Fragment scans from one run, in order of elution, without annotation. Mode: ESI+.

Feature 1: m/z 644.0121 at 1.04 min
(644.0081, 100)  (602.0295, 22)
(289.9844, 16)  (413.9673, 13)
(583.0186, 12)  (205.0671, 12)
(479.9836, 12)  (641.0099, 10)
(227.9577, 10)  (400.9245, 10)
(562.0064, 10)  (203.0944, 9)
(601.9792, 9)  (561.9725, 8)
(582.0309, 8)  (435.7786, 8)
(622.0187, 8)  (603.0297, 7)

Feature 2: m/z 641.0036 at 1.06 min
(602.0110, 100)  (640.9994, 55)
(495.8146, 31)  (540.0135, 30)
(603.0204, 25)  (455.9956, 22)
(465.7638, 21)  (582.0019, 21)
(299.0948, 21)  (509.9502, 20)
(542.0231, 18)  (479.8474, 16)
(538.0219, 16)  (546.7139, 16)
(437.9612, 15)  (614.9929, 15)
(352.9483, 11)  (602.6857, 10)

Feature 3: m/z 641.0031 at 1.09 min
(602.0261, 100)  (640.9987, 80)
(601.8146, 49)  (259.8094, 35)
(603.0159, 31)  (368.8752, 25)
(420.7557, 25)  (308.2228, 23)
(282.8792, 22)  (511.7450, 19)
(517.9949, 17)  (601.9291, 14)

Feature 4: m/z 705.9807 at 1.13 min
(644.0180, 100)  (602.0239, 67)
(705.9773, 49)  (582.0060, 22)
(645.0161, 19)  (626.7398, 16)
(567.2144, 16)  (687.9326, 15)
(622.0276, 14)  (685.9796, 14)
(604.1566, 14)  (414.7835, 12)
(540.0017, 12)  (477.9474, 11)
(604.0494, 11)  (623.0137, 10)
(645.9410, 9)  (484.9249, 9)

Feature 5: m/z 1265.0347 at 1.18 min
(644.0103, 100)  (141.0890, 17)
(645.0028, 14)  (565.6436, 12)
(644.8498, 12)  (706.9802, 12)
(646.0309, 11)  (644.1685, 11)
(1106.4586, 10)  (784.9671, 8)
(372.8633, 8)  (1108.5114, 8)
(568.7536, 7)  (1026.5449, 6)
(918.8342, 6)  (975.6784, 6)
(562.7919, 5)  (993.1703, 5)

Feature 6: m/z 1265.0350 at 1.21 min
(644.0085, 100)  (622.0123, 15)
(534.7333, 12)  (1086.3557, 11)
(499.7349, 9)  (1030.8873, 9)
(619.6834, 9)  (644.9372, 7)
(1108.5524, 7)  (644.0804, 7)
(498.7096, 6)  (811.2419, 6)
(966.3814, 6)  (1263.3661, 6)
(645.0158, 6)  (432.7434, 5)
(616.7399, 5)

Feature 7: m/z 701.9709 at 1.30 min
(644.0143, 100)  (645.0129, 26)
(308.9053, 18)  (470.8835, 17)
(685.9989, 15)  (602.0161, 13)
(514.8444, 12)  (370.7677, 11)
(617.9525, 11)  (322.8863, 8)
(582.0259, 6)  (601.9128, 6)

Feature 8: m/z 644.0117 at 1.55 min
(644.0076, 100)  (602.0171, 63)
(268.9434, 15)  (450.9102, 13)
(310.9966, 13)  (548.5246, 13)
(561.7870, 13)  (604.0350, 13)
(583.0228, 13)  (639.9770, 12)
(308.8492, 12)  (176.9848, 12)
(459.9689, 11)  (246.8578, 9)
(455.9829, 9)  (495.9284, 9)
(477.7369, 8)  (487.6953, 8)

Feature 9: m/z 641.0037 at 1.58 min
(602.0220, 100)  (640.9975, 59)
(520.0113, 38)  (536.3130, 32)
(412.9403, 30)  (558.1099, 27)
(407.0580, 26)  (452.3122, 25)
(388.7505, 22)  (454.9786, 22)
(538.1224, 22)  (603.0406, 22)
(458.0894, 21)  (582.0197, 21)
(630.9803, 17)  (521.0190, 14)
(620.2615, 12)  (375.0610, 10)

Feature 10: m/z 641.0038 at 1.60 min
(602.0184, 100)  (540.0133, 16)
(502.0017, 16)  (399.7834, 15)
(603.0316, 15)  (290.8854, 14)
(560.6962, 13)  (638.6339, 13)
(506.6896, 10)  (637.9650, 10)
(401.9470, 6)

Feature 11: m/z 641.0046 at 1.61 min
(602.0214, 100)  (603.0235, 63)
(582.0378, 56)  (459.8253, 31)
(493.9142, 26)  (540.0153, 25)
(558.0138, 24)  (409.8651, 22)
(638.0096, 20)  (541.9970, 18)
(483.1167, 17)  (519.9982, 17)
(373.9638, 16)  (604.0215, 16)
(478.8094, 16)  (536.7435, 16)
(602.9592, 12)

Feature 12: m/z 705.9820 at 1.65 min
(644.0107, 100)  (705.9776, 93)
(602.0099, 36)  (645.0070, 20)
(501.7913, 16)  (493.0688, 15)
(330.9419, 14)  (603.0286, 14)
(657.9856, 14)  (637.8912, 14)
(518.0033, 13)  (497.9411, 12)
(582.0038, 12)  (677.9717, 11)
(666.7363, 11)  (456.0010, 10)
(557.9844, 10)  (242.9492, 9)

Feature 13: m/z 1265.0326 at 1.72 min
(644.0112, 100)  (643.6990, 11)
(648.7811, 11)  (643.9164, 10)
(645.0268, 10)  (645.0660, 10)
(867.4902, 9)  (1005.5083, 9)
(644.5740, 7)  (892.6514, 6)
(1042.5808, 6)  (622.0150, 6)
(1108.3146, 6)  (572.7319, 5)
(1178.1533, 5)

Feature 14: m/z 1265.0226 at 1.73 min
(644.0053, 100)  (140.0572, 12)
(465.7874, 11)  (645.0146, 8)
(591.9365, 8)  (644.1013, 8)
(584.7891, 7)  (839.1351, 7)
(570.7670, 7)  (701.8452, 6)
(1236.1744, 5)  (684.6270, 5)
(566.9723, 4)

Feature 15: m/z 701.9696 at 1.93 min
(644.0131, 100)  (645.0207, 18)
(644.0810, 14)  (553.7094, 13)
(602.0342, 12)  (350.9103, 11)
(582.0298, 11)  (550.7114, 10)
(648.6829, 10)  (566.7634, 10)
(685.9584, 10)  (357.0609, 9)
(600.8439, 8)  (435.7240, 7)
(658.6898, 7)  (579.9092, 6)
(534.6763, 5)

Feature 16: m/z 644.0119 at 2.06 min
(644.0120, 100)  (602.0114, 25)
(466.6776, 17)  (622.0137, 17)
(188.8950, 14)  (346.7451, 13)
(518.0046, 13)  (310.9929, 12)
(540.0135, 12)  (538.0103, 11)
(234.9528, 11)  (431.7245, 10)
(640.9929, 10)  (396.0896, 10)
(393.7781, 9)  (427.0783, 8)
(518.0477, 8)  (603.0233, 8)

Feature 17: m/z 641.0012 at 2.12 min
(602.0170, 100)  (603.0278, 29)
(390.0012, 20)  (173.9377, 18)
(603.1132, 17)  (551.2634, 16)
(525.1475, 16)  (540.0223, 16)
(407.1715, 14)  (602.0805, 11)
(465.1839, 11)  (460.9974, 9)
(562.0069, 9)  (522.7315, 9)

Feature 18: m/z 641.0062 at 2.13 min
(602.0162, 100)  (603.0264, 28)
(291.9358, 27)  (519.9916, 21)
(517.9974, 20)  (300.0610, 18)
(288.9172, 16)  (456.9934, 13)
(604.0327, 13)  (462.7294, 12)
(582.0046, 11)  (411.9122, 10)
(444.7486, 10)  (605.2994, 9)
(622.0303, 9)

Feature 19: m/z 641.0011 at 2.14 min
(602.0259, 100)  (603.0399, 70)
(640.9953, 61)  (308.9906, 46)
(540.0142, 44)  (98.9788, 32)
(410.7888, 31)  (538.0299, 29)
(562.0092, 28)  (360.8571, 23)
(457.9059, 23)  (619.9717, 21)
(544.0875, 20)  (274.9279, 18)
(637.0365, 17)  (597.8382, 15)

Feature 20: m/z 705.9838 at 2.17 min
(705.9830, 100)  (644.0093, 65)
(602.0225, 46)  (603.0381, 27)
(622.0166, 14)  (645.0108, 12)
(639.9636, 9)  (582.0145, 9)
(520.7242, 8)  (592.8680, 7)
(518.4891, 7)  (686.9958, 7)
(455.9970, 7)  (665.9522, 7)
(619.9742, 6)  (486.9058, 6)
(563.0183, 6)  (599.8252, 5)

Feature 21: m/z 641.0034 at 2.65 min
(602.0233, 100)  (603.0215, 42)
(579.1022, 18)  (277.9983, 16)
(518.0000, 16)  (509.0897, 15)
(393.9727, 13)  (334.9266, 13)
(372.8491, 13)  (603.0619, 13)
(314.1586, 12)  (583.0371, 12)
(251.0006, 11)  (528.7565, 11)
(429.0242, 11)  (582.0413, 10)
(601.9515, 9)  (622.0186, 9)

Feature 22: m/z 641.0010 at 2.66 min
(602.0236, 100)  (601.9717, 21)
(622.0199, 18)  (313.2049, 17)
(380.1728, 15)  (309.8997, 14)
(498.7556, 14)  (540.0042, 14)
(314.1687, 14)  (406.8854, 14)
(582.0095, 14)  (520.8306, 13)
(455.9951, 13)  (400.9087, 12)
(440.7248, 12)  (489.0062, 12)
(599.9495, 12)  (472.7744, 11)

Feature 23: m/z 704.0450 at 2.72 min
(644.0054, 100)  (602.0291, 23)
(216.9515, 13)  (410.8150, 13)
(304.1070, 13)  (538.0049, 12)
(453.9536, 12)  (310.9853, 12)
(470.8149, 10)  (645.0042, 10)
(660.4012, 10)  (639.9642, 10)
(444.8206, 10)  (349.9577, 8)
(534.8109, 8)  (541.0233, 8)
(373.9011, 7)  (509.8978, 6)

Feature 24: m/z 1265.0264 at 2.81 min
(644.0106, 100)  (645.0135, 23)
(645.0749, 13)  (600.5812, 9)
(578.2797, 9)  (769.1815, 9)
(945.3028, 9)  (460.7422, 9)
(924.8751, 8)  (968.5336, 8)
(581.7394, 7)  (844.4124, 7)
(1057.6548, 7)  (974.5887, 7)
(646.0367, 7)  (475.2271, 5)
(834.0272, 5)  (1032.5948, 5)

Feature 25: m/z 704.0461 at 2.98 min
(644.0120, 100)  (120.0098, 17)
(602.0536, 12)  (603.0958, 12)
(602.0099, 12)  (393.9708, 12)
(499.0587, 11)  (414.7389, 11)
(582.0268, 11)  (422.9110, 10)
(571.8773, 10)  (557.8483, 10)
(583.1282, 10)  (599.9448, 9)
(645.9981, 9)  (428.8799, 8)
(574.2371, 8)  (582.9963, 8)

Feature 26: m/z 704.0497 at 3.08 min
(644.0088, 100)  (602.0348, 33)
(645.0221, 27)  (526.9757, 23)
(133.0640, 19)  (645.0621, 18)
(606.7183, 16)  (164.9873, 14)
(645.2273, 14)  (521.7013, 13)
(457.0582, 13)  (643.8857, 12)
(488.0320, 12)  (495.1362, 12)
(548.8029, 11)  (643.9174, 11)
(267.9362, 10)  (582.0170, 10)

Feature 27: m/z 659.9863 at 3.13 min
(602.0289, 100)  (425.1965, 21)
(288.9351, 20)  (141.0976, 19)
(199.1047, 19)  (268.1612, 18)
(232.9268, 18)  (245.1344, 15)
(249.9639, 15)  (199.0312, 14)
(268.9212, 14)  (231.1440, 14)
(402.9540, 14)  (460.8205, 13)
(405.8961, 13)  (385.0724, 11)
(604.0173, 11)  (640.0521, 11)

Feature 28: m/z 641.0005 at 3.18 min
(602.0302, 100)  (537.9995, 24)
(603.0046, 18)  (502.0239, 17)
(640.9980, 13)  (620.2217, 12)
(582.0170, 11)  (581.1404, 10)
(547.0598, 8)  (214.9973, 8)
(404.8782, 8)  (577.2352, 8)
(487.7991, 8)  (464.7367, 7)
(562.0161, 7)  (584.7516, 7)
(439.8118, 7)  (582.0961, 6)

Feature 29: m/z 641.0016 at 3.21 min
(602.0144, 100)  (601.9635, 32)
(499.0612, 15)  (603.0283, 15)
(170.0062, 15)  (581.5599, 15)
(522.9966, 14)  (378.2224, 14)
(518.0474, 12)  (604.3113, 12)
(500.8119, 11)  (601.9148, 11)
(528.9512, 10)  (540.9957, 10)
(411.9161, 10)  (617.9837, 10)
(561.8482, 9)  (341.8923, 9)

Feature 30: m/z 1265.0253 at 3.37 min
(644.0178, 100)  (1014.7166, 19)
(645.0217, 18)  (583.7237, 15)
(1104.6385, 15)  (682.6339, 14)
(1205.6697, 13)  (801.2137, 12)
(1116.9369, 11)  (763.9262, 11)
(889.0727, 11)  (987.3601, 11)
(1204.8551, 11)  (628.9772, 10)
(854.3950, 10)  (1050.3445, 10)
(890.2477, 10)  (860.9124, 9)

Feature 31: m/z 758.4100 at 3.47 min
(344.1752, 100)  (588.2975, 74)
(227.0977, 32)  (199.1127, 22)
(452.1610, 18)  (218.1394, 17)
(721.9615, 16)  (245.1400, 15)
(345.1863, 15)  (368.8743, 13)
(344.1234, 13)  (471.2143, 12)
(140.0735, 12)  (695.9476, 12)
(276.0927, 12)  (703.7544, 11)
(217.1367, 11)  (289.9352, 11)

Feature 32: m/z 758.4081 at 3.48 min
(344.1806, 100)  (227.1010, 50)
(245.1174, 41)  (588.3091, 35)
(589.3287, 25)  (622.0296, 20)
(138.1054, 19)  (268.1689, 18)
(199.1059, 18)  (247.1344, 17)
(491.2670, 16)  (658.9759, 16)
(713.9341, 16)  (345.1855, 15)
(217.1221, 14)  (508.7839, 14)
(595.1861, 14)  (472.2187, 14)

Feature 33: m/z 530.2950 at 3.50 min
(229.1552, 100)  (127.0851, 41)
(155.0814, 20)  (302.1564, 12)
(451.7566, 10)  (303.1406, 8)
(279.9570, 8)  (303.1868, 8)
(120.0758, 7)  (155.1031, 7)
(252.1435, 7)  (177.1043, 7)
(295.0462, 7)  (295.1836, 7)
(281.8834, 6)  (381.7025, 6)
(210.9887, 5)  (332.9893, 5)

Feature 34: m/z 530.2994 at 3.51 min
(229.1533, 100)  (155.0782, 58)
(120.0791, 20)  (127.0912, 19)
(288.9292, 13)  (186.1269, 11)
(440.4097, 11)  (438.2957, 10)
(452.2185, 10)  (230.1543, 9)
(268.1649, 9)  (137.0632, 8)
(314.8907, 8)  (323.0043, 8)
(155.0127, 8)  (154.0599, 7)
(156.0813, 7)  (341.1300, 7)

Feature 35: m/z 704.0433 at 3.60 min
(644.0179, 100)  (645.0312, 23)
(266.1384, 20)  (644.9966, 18)
(418.1114, 17)  (602.0538, 17)
(455.9906, 16)  (697.9448, 16)
(363.2381, 14)  (456.8680, 12)
(678.0117, 12)  (571.6906, 11)
(582.0008, 11)  (400.9546, 11)
(517.9835, 11)  (585.0672, 10)
(649.2508, 10)  (432.6824, 7)

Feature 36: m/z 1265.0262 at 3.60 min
(644.0139, 100)  (645.0231, 15)
(828.3566, 13)  (1125.2664, 13)
(494.7313, 12)  (622.0085, 10)
(1038.7371, 9)  (248.0706, 8)
(1142.7509, 8)  (1137.3315, 8)
(601.8612, 7)  (576.7226, 6)
(645.0839, 6)  (1090.3719, 6)
(800.8605, 5)  (974.4358, 5)
(646.0145, 5)  (1040.7678, 5)

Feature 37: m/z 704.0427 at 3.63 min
(644.0097, 100)  (645.9939, 23)
(602.0214, 18)  (359.0278, 17)
(532.9727, 17)  (287.8639, 13)
(605.3786, 12)  (669.0440, 12)
(309.1555, 12)  (628.8472, 12)
(453.9628, 11)  (644.0881, 11)
(645.0475, 10)  (335.9148, 10)
(364.7359, 10)  (478.7169, 10)
(229.1526, 9)  (583.0019, 9)

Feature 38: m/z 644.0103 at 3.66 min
(602.0215, 100)  (644.0194, 97)
(641.8957, 22)  (500.4411, 22)
(457.9631, 17)  (267.1715, 16)
(475.1521, 15)  (538.0157, 14)
(603.0371, 14)  (637.9818, 14)
(481.9729, 13)  (448.9021, 13)
(422.1820, 12)  (439.6819, 12)
(542.2075, 12)  (588.2578, 12)
(367.8286, 11)  (431.3284, 11)

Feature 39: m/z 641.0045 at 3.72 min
(602.0219, 100)  (383.0286, 30)
(641.0002, 29)  (603.0659, 25)
(601.9661, 24)  (540.8699, 24)
(501.3295, 23)  (626.3360, 23)
(336.9536, 21)  (574.5887, 21)
(368.2445, 21)  (523.8063, 20)
(581.3365, 20)  (620.2587, 20)
(350.9705, 19)  (376.8697, 19)
(504.8972, 18)  (592.2469, 18)

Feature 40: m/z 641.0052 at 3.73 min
(602.0203, 100)  (641.0140, 31)
(360.1696, 18)  (517.9858, 18)
(619.9866, 16)  (311.1858, 16)
(603.0499, 16)  (622.0380, 16)
(387.8253, 15)  (286.8977, 13)
(259.0500, 13)  (439.1555, 13)
(638.9988, 13)  (395.1176, 12)
(478.9667, 12)  (594.9385, 12)
(446.7965, 11)  (597.8547, 11)

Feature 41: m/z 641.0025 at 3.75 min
(602.0287, 100)  (603.0231, 22)
(558.0329, 9)  (602.1994, 8)
(583.0694, 7)  (641.0093, 7)
(587.0141, 7)  (519.2712, 7)
(133.9763, 6)  (384.9047, 6)
(523.9675, 6)  (491.9724, 6)
(464.2041, 6)  (620.3360, 5)
(502.7799, 5)  (604.0167, 5)
(395.0238, 4)  (469.9839, 4)

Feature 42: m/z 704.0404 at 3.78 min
(644.0150, 100)  (453.1038, 20)
(643.9547, 20)  (156.0744, 14)
(386.7368, 14)  (402.1206, 14)
(554.1808, 13)  (285.1270, 13)
(592.9800, 13)  (281.9077, 13)
(618.8990, 12)  (660.8731, 12)
(582.0208, 12)  (284.0082, 12)
(494.8077, 11)  (682.8456, 11)
(535.3522, 10)  (319.2198, 10)

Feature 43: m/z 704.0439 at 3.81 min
(644.0080, 100)  (136.9252, 18)
(582.0281, 16)  (377.2308, 15)
(645.0089, 14)  (639.9694, 14)
(428.2116, 13)  (460.7399, 12)
(602.0318, 12)  (697.9869, 12)
(382.9194, 12)  (640.9902, 11)
(300.1107, 11)  (637.9836, 11)
(426.9757, 10)  (353.1111, 10)
(386.1731, 9)  (553.0129, 9)

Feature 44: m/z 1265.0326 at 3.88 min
(644.0189, 100)  (645.0081, 22)
(1014.6860, 12)  (1022.1868, 9)
(594.7782, 8)  (853.6208, 7)
(1086.7611, 7)  (619.8651, 7)
(482.5234, 7)  (643.9155, 6)
(390.1654, 6)  (954.1453, 6)
(646.0115, 5)  (629.1459, 5)
(1055.0409, 5)  (419.8218, 5)
(1179.0492, 5)  (926.0153, 4)

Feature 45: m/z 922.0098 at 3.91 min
(922.0066, 100)  (471.2563, 21)
(417.0945, 16)  (471.7400, 15)
(240.8971, 14)  (231.1120, 13)
(644.9999, 13)  (597.5917, 12)
(606.3322, 12)  (310.8066, 12)
(336.7648, 11)  (668.3752, 11)
(789.9866, 10)  (487.1044, 10)
(584.6683, 10)  (637.9812, 9)
(665.8788, 9)  (715.9509, 9)

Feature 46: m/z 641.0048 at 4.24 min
(602.0053, 100)  (603.0143, 56)
(577.2343, 38)  (479.4353, 37)
(600.9882, 36)  (508.1186, 30)
(263.0957, 29)  (477.9307, 29)
(428.6749, 28)  (175.0199, 28)
(603.0694, 28)  (493.7101, 24)
(229.1509, 24)  (557.4388, 23)
(374.8576, 22)  (563.7448, 21)
(250.9422, 19)  (379.0052, 19)

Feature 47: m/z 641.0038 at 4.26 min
(602.0269, 100)  (300.9969, 35)
(601.9830, 23)  (359.1725, 21)
(458.8780, 20)  (322.9564, 20)
(350.9396, 18)  (196.9449, 18)
(341.2119, 17)  (411.9797, 17)
(276.9813, 17)  (166.1131, 16)
(567.1351, 16)  (237.0112, 15)
(617.9987, 15)  (558.0855, 14)
(601.8943, 13)  (391.8297, 13)

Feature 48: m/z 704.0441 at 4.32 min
(644.0092, 100)  (602.0203, 22)
(582.0312, 19)  (504.3017, 15)
(175.1106, 14)  (686.9786, 14)
(646.8101, 13)  (278.8925, 13)
(618.9318, 13)  (554.8644, 12)
(516.8519, 12)  (606.2781, 12)
(560.9010, 11)  (520.0117, 10)
(645.0249, 10)  (578.6691, 9)
(607.6516, 9)  (554.6835, 8)

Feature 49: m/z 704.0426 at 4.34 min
(644.0137, 100)  (602.0372, 13)
(277.1448, 13)  (292.8709, 12)
(166.0853, 11)  (431.1209, 11)
(645.0535, 11)  (291.0694, 11)
(486.8762, 11)  (456.9395, 10)
(312.9803, 10)  (337.0027, 9)
(518.0065, 9)  (404.8831, 9)
(581.2712, 8)  (685.9840, 8)
(522.6011, 8)  (384.0235, 8)

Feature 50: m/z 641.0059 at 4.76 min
(602.0106, 100)  (601.9817, 88)
(603.0176, 82)  (601.9088, 62)
(525.9241, 61)  (555.9302, 55)
(168.8526, 54)  (434.8204, 54)
(510.9354, 51)  (415.9416, 47)
(469.8520, 47)  (518.9668, 44)
(414.9947, 41)  (557.9540, 41)
(637.9804, 39)  (256.8323, 37)
(384.9952, 36)  (536.8636, 33)

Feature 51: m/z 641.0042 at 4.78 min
(602.0134, 100)  (601.9633, 75)
(371.9294, 46)  (336.9698, 44)
(641.0099, 40)  (586.5084, 38)
(501.8400, 38)  (523.3589, 37)
(581.0994, 37)  (603.0345, 37)
(602.0621, 35)  (508.8699, 33)
(475.9930, 31)  (559.1257, 31)
(295.1205, 31)  (540.9909, 31)
(413.2685, 30)  (507.8501, 30)

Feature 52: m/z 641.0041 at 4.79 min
(602.0184, 100)  (136.9240, 36)
(236.1185, 29)  (350.8533, 26)
(314.8177, 25)  (333.0088, 24)
(539.3892, 24)  (536.9747, 24)
(262.9164, 22)  (516.9584, 20)
(574.9038, 20)  (621.9752, 19)
(342.8716, 19)  (468.9558, 18)
(231.9819, 17)  (561.0524, 16)
(526.7270, 15)  (456.7874, 14)

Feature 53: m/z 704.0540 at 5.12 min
(644.0014, 100)  (510.9969, 18)
(574.0162, 16)  (516.9746, 15)
(518.0356, 15)  (295.1946, 15)
(483.0585, 14)  (349.1994, 12)
(646.0170, 12)  (604.1624, 12)
(310.1369, 12)  (509.0802, 12)
(626.2269, 11)  (247.0439, 11)
(224.8896, 11)  (521.1583, 10)
(410.8372, 10)  (477.2296, 9)

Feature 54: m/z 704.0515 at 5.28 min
(644.0186, 100)  (645.0074, 30)
(361.6977, 29)  (602.0271, 16)
(587.3141, 14)  (670.9645, 14)
(219.0956, 13)  (287.9716, 13)
(475.0085, 13)  (460.9051, 12)
(669.2527, 12)  (398.8981, 11)
(678.0322, 11)  (264.8861, 11)
(587.0683, 11)  (682.9986, 11)
(331.2030, 10)  (697.9405, 10)

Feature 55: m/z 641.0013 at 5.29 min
(602.0004, 100)  (540.0882, 54)
(250.9494, 46)  (428.9122, 43)
(575.0873, 41)  (320.9778, 39)
(529.1310, 39)  (280.9433, 38)
(563.0762, 37)  (340.9699, 36)
(582.0659, 35)  (272.9762, 33)
(415.8556, 33)  (348.7484, 32)
(545.7273, 32)  (540.9988, 31)
(595.0229, 31)  (421.0266, 31)

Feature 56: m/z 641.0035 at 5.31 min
(602.0461, 100)  (457.3067, 60)
(233.8603, 50)  (325.0145, 46)
(582.9078, 46)  (582.1262, 42)
(412.8430, 41)  (328.9964, 39)
(540.0070, 38)  (291.0213, 37)
(594.9966, 36)  (585.9302, 34)
(479.7618, 32)  (602.0085, 32)
(516.9597, 32)  (466.8720, 29)
(478.8577, 28)  (521.2748, 28)

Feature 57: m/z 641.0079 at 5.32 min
(602.0037, 100)  (582.0120, 58)
(641.0075, 42)  (423.8635, 41)
(522.0156, 38)  (302.0901, 35)
(281.1308, 34)  (623.2032, 31)
(473.9952, 30)  (393.0465, 29)
(366.9881, 29)  (574.9829, 28)
(543.2549, 27)  (321.9552, 26)
(368.9720, 23)  (435.7214, 22)
(512.9839, 21)  (515.1203, 21)

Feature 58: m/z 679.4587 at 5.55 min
(679.4678, 100)  (568.9427, 15)
(176.0618, 14)  (585.2942, 12)
(622.0497, 10)  (569.9979, 9)
(416.8422, 9)  (571.1083, 8)
(665.9544, 8)  (558.7428, 8)
(579.1861, 8)  (639.1024, 7)
(540.0087, 7)  (504.0121, 7)
(527.1348, 7)  (539.2620, 7)
(652.7720, 6)  (489.8583, 6)

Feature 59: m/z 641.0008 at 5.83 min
(602.0242, 100)  (476.0006, 46)
(518.9535, 44)  (285.0756, 42)
(540.0118, 41)  (235.0332, 38)
(391.0427, 35)  (582.7751, 35)
(486.1289, 32)  (264.1299, 31)
(438.8304, 29)  (521.0198, 27)
(474.7294, 26)  (556.0403, 26)
(542.9720, 25)  (595.0172, 22)
(607.1193, 21)  (260.9725, 19)

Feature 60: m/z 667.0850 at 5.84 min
(622.0271, 100)  (623.0288, 15)
(621.9662, 10)  (540.0123, 7)
(558.0006, 4)  (627.0354, 3)
(466.7803, 3)  (555.9990, 2)
(447.9518, 2)  (483.1165, 2)
(477.9879, 2)  (621.8934, 2)
(622.9821, 2)

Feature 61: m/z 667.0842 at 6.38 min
(622.0254, 100)  (623.0303, 18)
(624.0420, 11)  (621.9584, 6)
(221.1237, 5)  (518.0247, 5)
(455.9903, 5)  (601.0602, 4)
(581.9665, 4)  (375.1208, 4)
(622.1604, 4)  (226.8232, 3)
(327.0898, 3)  (166.0143, 3)
(394.9514, 3)  (470.6792, 3)
(559.0001, 3)  (252.8802, 3)

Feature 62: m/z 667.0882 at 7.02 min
(622.0322, 100)  (623.0430, 15)
(540.0045, 11)  (190.8951, 9)
(558.0366, 9)  (277.1378, 7)
(206.8261, 7)  (452.9487, 7)
(239.9835, 6)  (281.9579, 6)
(624.0541, 4)  (244.1263, 4)
(331.9276, 4)  (606.8588, 4)
(235.0101, 4)  (426.9049, 4)
(562.6332, 4)  (600.0222, 4)

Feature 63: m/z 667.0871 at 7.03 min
(622.0168, 100)  (623.0250, 18)
(455.9919, 13)  (427.9269, 12)
(339.2301, 11)  (248.9177, 10)
(497.0719, 10)  (160.9802, 9)
(289.0036, 8)  (376.8487, 7)
(627.1828, 7)  (507.2698, 7)
(622.1269, 7)  (622.2629, 6)
(402.9963, 5)  (624.0297, 5)
(539.7589, 5)  (608.6631, 4)

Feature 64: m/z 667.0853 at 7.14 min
(622.0374, 100)  (623.0539, 14)
(540.0337, 12)  (623.0227, 9)
(354.9366, 8)  (164.9238, 7)
(663.4715, 7)  (646.1477, 5)
(624.0591, 5)  (315.9864, 5)
(609.2471, 4)  (311.9799, 4)
(550.2863, 4)  (629.2198, 4)
(173.0601, 3)  (558.0140, 3)
(351.9521, 3)  (495.2382, 2)

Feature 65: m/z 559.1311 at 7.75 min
(559.1357, 100)  (227.0402, 6)
(225.0569, 5)  (357.0633, 5)
(285.0069, 3)  (301.0628, 3)
(228.0384, 3)  (300.0578, 3)
(287.0140, 2)  (224.0633, 2)
(283.0466, 2)  (268.9945, 2)
(356.0711, 2)  (359.0778, 2)
(208.0322, 2)  (170.0349, 1)
(226.0376, 1)  (277.0652, 1)

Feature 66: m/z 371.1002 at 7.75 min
(285.0078, 100)  (266.9968, 43)
(281.0494, 26)  (268.9897, 23)
(299.0594, 17)  (286.0114, 15)
(301.0565, 12)  (355.0666, 12)
(303.0128, 11)  (300.0594, 10)
(283.0491, 8)  (147.0616, 6)
(265.0150, 6)  (291.9949, 6)
(135.1179, 5)  (131.0374, 5)
(165.0774, 5)  (149.0444, 5)

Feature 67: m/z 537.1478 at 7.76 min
(355.0678, 100)  (285.0085, 83)
(299.0595, 71)  (223.0624, 52)
(225.0438, 50)  (356.0719, 39)
(266.9940, 30)  (300.0606, 26)
(281.0507, 26)  (207.0277, 24)
(357.0699, 18)  (267.9980, 16)
(224.0652, 16)  (226.0412, 15)
(359.0278, 14)  (209.0117, 12)
(303.0180, 9)  (286.0157, 9)

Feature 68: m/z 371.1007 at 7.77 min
(285.0093, 100)  (266.9993, 97)
(281.0532, 44)  (286.0055, 40)
(299.0641, 35)  (268.9752, 30)
(269.9834, 18)  (267.9969, 18)
(250.9639, 18)  (355.0693, 16)
(167.0613, 16)  (301.0638, 13)
(300.0590, 12)  (223.0693, 9)
(283.0411, 9)  (339.0335, 9)
(169.0319, 8)  (357.0581, 8)

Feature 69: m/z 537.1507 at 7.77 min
(355.0706, 100)  (285.0062, 77)
(299.0575, 66)  (225.0392, 63)
(266.9972, 54)  (301.0636, 29)
(356.0700, 26)  (223.0609, 26)
(281.0501, 23)  (357.0716, 21)
(287.0005, 17)  (208.0337, 16)
(286.0064, 16)  (267.9987, 15)
(224.0644, 15)  (371.0933, 14)
(300.0629, 12)  (226.0454, 11)

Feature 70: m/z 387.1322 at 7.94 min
(299.0623, 100)  (149.0441, 75)
(167.0574, 58)  (281.0548, 47)
(282.0550, 21)  (150.0402, 19)
(301.0517, 18)  (300.0621, 17)
(265.0129, 16)  (283.0285, 13)
(147.0618, 12)  (283.0587, 11)
(285.0245, 11)  (247.0062, 10)
(110.1108, 10)  (267.0120, 9)
(268.2589, 9)  (284.2517, 8)

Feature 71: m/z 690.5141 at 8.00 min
(549.4818, 100)  (95.0872, 20)
(299.0728, 18)  (355.0729, 15)
(109.1086, 15)  (311.2810, 15)
(313.2738, 13)  (550.4938, 13)
(404.1578, 12)  (183.1415, 11)
(237.2206, 11)  (497.1602, 11)
(343.2062, 11)  (454.9807, 11)
(562.9780, 11)  (191.9108, 10)
(220.2049, 10)  (239.2340, 10)

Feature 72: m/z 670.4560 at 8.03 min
(670.4528, 100)  (622.0157, 23)
(155.0087, 18)  (115.0727, 16)
(217.9362, 16)  (385.2392, 14)
(220.2100, 13)  (191.0690, 13)
(156.9894, 13)  (629.2867, 13)
(614.4482, 13)  (633.1989, 12)
(560.9612, 12)  (392.3061, 11)
(225.0515, 11)  (606.9357, 11)
(372.0947, 11)  (223.0607, 9)

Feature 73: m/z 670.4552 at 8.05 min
(670.4609, 100)  (332.8729, 15)
(217.1020, 14)  (379.7277, 14)
(196.8651, 14)  (284.8157, 14)
(373.2961, 14)  (217.1487, 12)
(262.9691, 12)  (416.9759, 11)
(254.8239, 11)  (622.3784, 11)
(313.9290, 11)  (442.9535, 11)
(408.1133, 10)  (446.7792, 10)
(326.1505, 10)  (622.0090, 10)

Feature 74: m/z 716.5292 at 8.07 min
(575.4982, 100)  (576.5076, 27)
(433.0098, 20)  (237.1042, 17)
(257.1281, 17)  (620.8769, 15)
(575.6461, 15)  (550.4489, 14)
(265.2498, 14)  (280.2602, 14)
(659.0203, 12)  (120.9663, 12)
(226.9734, 12)  (577.5032, 12)
(233.0653, 10)  (555.2528, 10)
(550.4921, 10)  (552.8947, 10)

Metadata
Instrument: maXis
Method: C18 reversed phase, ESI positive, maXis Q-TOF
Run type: blank
Study: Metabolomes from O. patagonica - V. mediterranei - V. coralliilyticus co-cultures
